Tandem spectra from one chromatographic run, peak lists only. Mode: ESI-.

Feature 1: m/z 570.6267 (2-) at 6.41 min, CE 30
strong (>30%): 346.056 96.968 134.046 176.935
medium (5-30%): 385.059 339.080 328.047 437.073 92.671 408.013 272.957 112.015 192.990 158.924

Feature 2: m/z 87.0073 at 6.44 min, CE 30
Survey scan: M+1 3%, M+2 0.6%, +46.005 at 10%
strong (>30%): 87.007
medium (5-30%): 59.012
weak (<5%): 59.983

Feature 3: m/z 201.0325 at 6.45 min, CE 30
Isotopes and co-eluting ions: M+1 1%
strong (>30%): 183.003 72.008
medium (5-30%): 127.012 184.006 139.012 162.055 201.033 116.049 118.065
weak (<5%): 128.016 163.059 73.011 140.016 185.008

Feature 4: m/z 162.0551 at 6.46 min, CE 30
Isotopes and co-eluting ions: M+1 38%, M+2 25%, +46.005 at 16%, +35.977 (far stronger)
strong (>30%): 162.055
medium (5-30%): 73.028 118.065 116.049 59.013 132.980 85.028 118.991 119.049 101.023 71.012 89.023 131.034
weak (<5%): 113.023

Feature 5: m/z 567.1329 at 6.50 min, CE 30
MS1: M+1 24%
strong (>30%): 61.987
weak (<5%): 549.826 66.962 163.104 114.962

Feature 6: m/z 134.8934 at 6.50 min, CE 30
strong (>30%): 134.894 92.024
weak (<5%): 107.035 65.013 99.924

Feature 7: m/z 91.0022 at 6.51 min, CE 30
strong (>30%): 78.084

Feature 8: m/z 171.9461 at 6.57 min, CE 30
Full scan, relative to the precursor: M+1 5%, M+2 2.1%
strong (>30%): 93.033
medium (5-30%): 115.919 171.946 79.956 99.924 154.947
weak (<5%): 130.087 74.023 127.075 111.080 116.919

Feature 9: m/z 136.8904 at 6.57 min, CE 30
strong (>30%): 93.033 136.891 93.044
medium (5-30%): 109.003 94.028 108.044 99.924
weak (<5%): 92.049 65.997 109.039 109.028 66.033

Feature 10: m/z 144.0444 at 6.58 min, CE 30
strong (>30%): 99.924
medium (5-30%): 144.045 100.925
weak (<5%): 100.076 101.060 83.049 115.919 74.023 99.044 57.033

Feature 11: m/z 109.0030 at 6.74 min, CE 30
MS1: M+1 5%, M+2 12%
strong (>30%): 66.033 109.003
medium (5-30%): 67.029 65.997

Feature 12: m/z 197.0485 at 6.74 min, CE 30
strong (>30%): 197.049 181.006
medium (5-30%): 179.019 72.007 151.060 96.958 125.015
weak (<5%): 182.022 162.055 130.992 137.015 178.903 99.924 94.925

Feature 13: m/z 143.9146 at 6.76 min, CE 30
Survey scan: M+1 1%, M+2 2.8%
strong (>30%): 99.924
medium (5-30%): 143.915 100.925
weak (<5%): 100.075 74.023 100.039 101.059

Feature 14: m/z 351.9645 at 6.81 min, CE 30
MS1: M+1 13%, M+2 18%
strong (>30%): 351.965 321.918
medium (5-30%): 320.920 255.882
weak (<5%): 322.921 315.239 208.759

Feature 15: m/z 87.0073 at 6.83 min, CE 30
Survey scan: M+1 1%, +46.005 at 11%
strong (>30%): 87.007
medium (5-30%): 59.012
weak (<5%): 59.984

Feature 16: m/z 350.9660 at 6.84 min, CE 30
strong (>30%): 321.918 320.919 319.917 350.966
weak (<5%): 255.881 321.879 61.987 177.902 165.797

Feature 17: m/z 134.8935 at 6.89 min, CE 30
strong (>30%): 134.894 92.024
weak (<5%): 99.924 107.035 65.013

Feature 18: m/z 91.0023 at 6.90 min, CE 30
strong (>30%): 51.041

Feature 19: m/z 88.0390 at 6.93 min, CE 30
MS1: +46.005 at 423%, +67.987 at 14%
strong (>30%): 88.039
medium (5-30%): 71.012 59.012
weak (<5%): 60.084

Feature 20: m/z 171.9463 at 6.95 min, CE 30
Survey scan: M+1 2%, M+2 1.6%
strong (>30%): 115.919 171.946 99.925
medium (5-30%): 154.947 74.023 130.086 127.111 127.075 111.080 116.919
weak (<5%): 93.033 144.045 128.106 100.924

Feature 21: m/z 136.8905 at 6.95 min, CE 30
strong (>30%): 93.033 136.891 93.044
medium (5-30%): 109.003 94.029 99.924
weak (<5%): 108.044 92.049 95.024 80.964 109.040 65.997 67.028 109.028

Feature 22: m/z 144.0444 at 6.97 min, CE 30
strong (>30%): 99.925
medium (5-30%): 144.045 100.925
weak (<5%): 83.049 100.075 115.920 101.060 127.039 74.023 99.080

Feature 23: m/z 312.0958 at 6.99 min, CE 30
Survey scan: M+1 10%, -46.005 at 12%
strong (>30%): 134.046
medium (5-30%): 124.006
weak (<5%): 119.643 92.673 88.662 78.733 81.276 88.825 82.539 62.493

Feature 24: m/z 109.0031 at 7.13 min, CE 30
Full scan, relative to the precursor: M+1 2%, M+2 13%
strong (>30%): 109.003 66.033
medium (5-30%): 65.997 68.013

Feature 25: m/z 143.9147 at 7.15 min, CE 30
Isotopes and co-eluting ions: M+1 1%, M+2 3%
strong (>30%): 99.924
medium (5-30%): 143.915 100.925
weak (<5%): 100.076 74.023 83.049 101.060 102.055

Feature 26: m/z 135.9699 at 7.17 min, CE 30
strong (>30%): 92.024 93.033 135.970
medium (5-30%): 93.044 109.003 92.049 93.027 99.924 108.044 94.028
weak (<5%): 65.013 65.997 80.964 112.919

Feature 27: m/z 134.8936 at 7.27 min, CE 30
strong (>30%): 134.894 92.024
weak (<5%): 107.035 99.925 92.049 65.013 75.007

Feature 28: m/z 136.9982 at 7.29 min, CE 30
strong (>30%): 93.033 93.044
medium (5-30%): 109.003 94.029
weak (<5%): 92.049 108.044 65.997 99.925 94.037 136.999 68.907

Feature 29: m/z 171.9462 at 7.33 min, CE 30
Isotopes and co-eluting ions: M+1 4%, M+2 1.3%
strong (>30%): 115.919 171.946 99.924
medium (5-30%): 154.946 130.086 144.045 74.023 116.920 111.080
weak (<5%): 59.012 127.111 127.075 93.033 127.956

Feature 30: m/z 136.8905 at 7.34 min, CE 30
strong (>30%): 93.033 136.891
medium (5-30%): 93.044 109.003 108.044 94.028 99.924 92.049
weak (<5%): 94.036 80.964 65.997 109.039 92.024

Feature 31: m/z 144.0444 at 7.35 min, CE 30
strong (>30%): 99.925
medium (5-30%): 144.045 100.925
weak (<5%): 100.076 101.060 115.920 83.049 57.033 74.023

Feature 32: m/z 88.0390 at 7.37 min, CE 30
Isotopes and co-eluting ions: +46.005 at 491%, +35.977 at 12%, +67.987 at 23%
strong (>30%): 88.039
medium (5-30%): 71.012 59.012

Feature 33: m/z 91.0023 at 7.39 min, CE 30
strong (>30%): 75.428 62.722 53.313

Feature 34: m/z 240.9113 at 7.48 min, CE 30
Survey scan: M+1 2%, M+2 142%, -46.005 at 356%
strong (>30%): 87.019 95.000
medium (5-30%): 197.130 74.023 105.099 90.097 82.911 86.015 81.969 95.006

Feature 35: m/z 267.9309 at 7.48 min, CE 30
strong (>30%): 61.987
weak (<5%): 59.012 166.980 74.023 125.870 135.841 216.117

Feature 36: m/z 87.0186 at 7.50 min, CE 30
strong (>30%): 87.018 59.012
medium (5-30%): 59.984 80.096 60.979

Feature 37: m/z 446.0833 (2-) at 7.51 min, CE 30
strong (>30%): 78.958 134.046
medium (5-30%): 321.045 357.089 419.049 408.013 686.142 339.081 315.024
weak (<5%): 346.060 158.924 436.350 508.872 322.047

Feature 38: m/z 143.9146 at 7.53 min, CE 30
strong (>30%): 99.924
medium (5-30%): 143.915 100.925
weak (<5%): 100.076 74.023 102.055 101.060 83.049 71.012 115.919

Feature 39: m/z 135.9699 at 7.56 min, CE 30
strong (>30%): 92.024 93.033 135.970
medium (5-30%): 93.044 109.003 99.924 93.027 92.049 108.044 80.964 94.028
weak (<5%): 65.013 100.924 105.959

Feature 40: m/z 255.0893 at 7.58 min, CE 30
strong (>30%): 255.089
medium (5-30%): 174.056 219.845
weak (<5%): 212.083 237.871 96.959 240.066 191.142 106.875 66.939

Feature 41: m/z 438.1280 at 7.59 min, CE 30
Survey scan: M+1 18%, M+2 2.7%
strong (>30%): 61.987

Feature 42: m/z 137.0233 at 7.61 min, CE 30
strong (>30%): 93.033 137.023 93.044
medium (5-30%): 109.003 94.028 108.044
weak (<5%): 65.997 92.049 99.924 94.036 66.033 109.028 123.031 95.023

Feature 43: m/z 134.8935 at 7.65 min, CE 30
strong (>30%): 134.894 92.024
weak (<5%): 107.035 99.925 65.013 108.044 93.027

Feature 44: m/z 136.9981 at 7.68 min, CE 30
strong (>30%): 93.033
medium (5-30%): 93.044 109.003 94.028
weak (<5%): 92.049 108.044 94.036 99.924 65.997 80.964 66.033

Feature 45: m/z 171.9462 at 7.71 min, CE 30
strong (>30%): 115.920 171.946 99.924 154.947
medium (5-30%): 130.086 74.023 144.044 127.956
weak (<5%): 111.080 116.920 127.075 93.033 59.012 128.107

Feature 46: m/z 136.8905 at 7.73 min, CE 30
strong (>30%): 136.891 93.033
medium (5-30%): 93.044 109.003 94.028 108.044
weak (<5%): 92.049 99.924 65.997 109.039

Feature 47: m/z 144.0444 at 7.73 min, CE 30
strong (>30%): 99.925
medium (5-30%): 144.045 100.925
weak (<5%): 100.076 101.060 115.920 102.055 74.023 83.049

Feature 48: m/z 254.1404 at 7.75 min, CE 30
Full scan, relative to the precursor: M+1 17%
strong (>30%): 74.023
medium (5-30%): 254.140

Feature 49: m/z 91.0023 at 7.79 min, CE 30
strong (>30%): 90.932 90.026 91.028
medium (5-30%): 89.925

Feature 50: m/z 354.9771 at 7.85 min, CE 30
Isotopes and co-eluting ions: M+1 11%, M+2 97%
strong (>30%): 92.672 235.535 153.044 143.643 101.333 104.821 118.837 68.375 116.849 89.676 50.119 50.244

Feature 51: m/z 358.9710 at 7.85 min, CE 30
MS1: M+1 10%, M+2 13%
strong (>30%): 92.675 92.670 142.720 126.806 94.368 185.673 84.575 56.184 229.028 85.685 118.466 102.329 66.090

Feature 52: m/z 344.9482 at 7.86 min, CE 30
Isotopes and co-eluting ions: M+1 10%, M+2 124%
strong (>30%): 108.020 255.222 108.127 53.904

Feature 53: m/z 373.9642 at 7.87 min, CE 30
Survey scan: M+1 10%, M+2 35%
strong (>30%): 61.987

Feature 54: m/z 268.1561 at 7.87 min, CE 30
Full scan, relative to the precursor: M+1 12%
strong (>30%): 74.023
medium (5-30%): 268.156
weak (<5%): 113.023 59.012 251.750

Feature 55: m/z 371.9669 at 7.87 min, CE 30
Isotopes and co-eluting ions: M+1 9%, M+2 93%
strong (>30%): 61.987

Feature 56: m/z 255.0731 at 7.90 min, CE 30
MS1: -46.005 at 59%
strong (>30%): 219.845 237.870
medium (5-30%): 119.048 155.107 208.195 233.995 99.043

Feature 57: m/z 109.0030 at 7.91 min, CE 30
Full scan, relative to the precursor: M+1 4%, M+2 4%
strong (>30%): 109.003 66.034
medium (5-30%): 65.997 64.005 98.085 92.049 68.952 70.046 70.013

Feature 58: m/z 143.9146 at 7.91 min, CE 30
strong (>30%): 99.924
medium (5-30%): 143.915 100.925
weak (<5%): 100.075 101.060 74.023 83.049 102.055

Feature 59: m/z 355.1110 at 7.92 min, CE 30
strong (>30%): 277.124
medium (5-30%): 146.081 215.051 110.940 89.007 61.987 93.075

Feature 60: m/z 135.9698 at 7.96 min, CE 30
strong (>30%): 93.033 92.024 135.970
medium (5-30%): 93.044 109.003 92.049 93.027 108.044 99.925 80.964 65.997
weak (<5%): 65.013 94.029 66.033

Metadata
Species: Mus musculus
Mass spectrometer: Thermo Q Exactive Orbitrap
Run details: treatment: sham surgery; time: day 21 after surgery; strain: C57BL/6; material: kidney; method: negative mode
Data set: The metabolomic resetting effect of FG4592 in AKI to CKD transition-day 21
